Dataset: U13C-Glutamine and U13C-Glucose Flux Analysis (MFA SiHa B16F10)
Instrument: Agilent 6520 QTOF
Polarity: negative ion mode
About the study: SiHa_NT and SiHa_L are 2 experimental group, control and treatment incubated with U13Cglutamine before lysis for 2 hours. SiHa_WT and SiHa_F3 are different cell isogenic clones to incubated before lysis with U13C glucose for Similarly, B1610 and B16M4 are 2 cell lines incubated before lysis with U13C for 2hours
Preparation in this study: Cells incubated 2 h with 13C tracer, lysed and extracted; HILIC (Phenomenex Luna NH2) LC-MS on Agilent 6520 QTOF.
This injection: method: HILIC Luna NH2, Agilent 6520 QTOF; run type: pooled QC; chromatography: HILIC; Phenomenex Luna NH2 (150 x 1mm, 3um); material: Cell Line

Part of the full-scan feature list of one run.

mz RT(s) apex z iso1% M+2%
273.037 998 1.6e3 - - -
705.994 998 1.2e3 - - -
726.022 998 1.2e3 - - -
463.038 998 1.2e3 - - -
186.974 999 1.2e3 - - -
238.898 999 1.2e3 - - -
134.919 999 1.1e3 - - -
216.915 1001 2.6e3 - - -
308.882 1001 1.4e3 - - -
529.046 1001 1.2e3 - - -
156.947 1002 3.7e3 - - -
176.932 1002 2.5e3 - - -
350.840 1002 2.0e3 - - -
214.922 1002 2.0e3 - - -
356.992 1002 2.0e3 - - -
348.906 1003 3.2e3 1 26 -
330.889 1003 3.1e3 - - -
290.872 1003 2.5e3 - - -
374.868 1003 1.8e3 - - -
236.914 1004 3.0e3 - - -
233.928 1004 3.0e3 - - -
141.018 1004 2.9e3 - - -
296.059 1004 1.9e3 - - -
275.896 1004 1.3e3 - - -
330.995 1004 1.3e3 - - -
650.046 1004 1.2e3 - - -
324.046 1004 1.1e3 - - -
322.047 1005 2.6e3 - - -
314.893 1005 2.5e3 - - -
350.846 1005 1.8e3 - - -
198.957 1006 3.2e3 - - -
336.995 1006 1.6e3 - - -
287.956 1007 3.2e3 - - -
270.935 1007 2.3e3 - - -
208.073 1007 1.6e3 - - -
420.998 1007 1.5e3 - - -
289.042 1008 2.6e3 - - -
188.961 1008 1.8e3 - - -
270.882 1008 1.6e3 - - -
265.148 1009 1.9e3 - - -
